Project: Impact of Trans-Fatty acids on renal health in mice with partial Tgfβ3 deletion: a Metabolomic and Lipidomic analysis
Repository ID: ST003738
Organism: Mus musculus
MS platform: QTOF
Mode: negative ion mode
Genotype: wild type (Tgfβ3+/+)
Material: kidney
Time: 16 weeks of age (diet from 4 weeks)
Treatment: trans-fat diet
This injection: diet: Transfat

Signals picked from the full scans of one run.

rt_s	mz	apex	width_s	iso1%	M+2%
1516	398.886	1.3e3	397	-	-
1516	412.979	1.1e3	52	-	-
1516	151.896	1.0e3	49	-	-
1517	217.953	8.9e2	30	-	-
1518	206.942	1.3e3	333	-	-
1518	104.996	1.2e3	175	-	-
1518	236.929	9.6e2	36	-	-
1518	1026.939	9.1e2	16	-	-
1519	324.885	1.0e3	35	-	-
1520	136.910	2.9e3	576	-	-
1520	118.980	1.1e3	45	-	-
1520	174.908	9.9e2	38	-	-
1521	178.976	1.0e3	13	-	-
1521	303.912	1.0e3	16	-	-
1522	996.946	1.1e3	574	-	-
1522	114.949	9.8e2	19	-	-
1522	308.977	8.7e2	11	-	-
1523	104.955	1.0e3	17	-	-
1523	152.902	8.7e2	9	-	-
1524	299.934	8.9e2	10	-	-
1524	103.950	8.8e2	6	-	-
1526	738.946	3.7e3	550	-	-
1528	224.998	1.1e3	87	-	-
1529	178.950	1.5e3	14	-	-
1529	145.896	1.5e3	140	-	-
1529	131.996	1.2e3	100	-	-
1530	180.913	1.4e3	12	-	-
1530	540.972	8.8e2	13	-	-
1531	143.939	9.6e2	10	-	-
1531	530.866	9.4e2	132	-	-
1531	118.943	9.2e2	6	-	-
1531	104.958	8.7e2	18	-	-
1532	188.947	1.4e3	95	-	-
1532	718.853	1.3e3	450	-	-
1532	188.933	1.2e3	15	-	-
1532	139.006	8.9e2	24	-	-
1533	856.952	9.9e2	244	-	-
1533	254.926	9.8e2	9	-	-
1534	93.910	2.7e3	217	-	-
1534	776.960	1.6e3	384	-	-
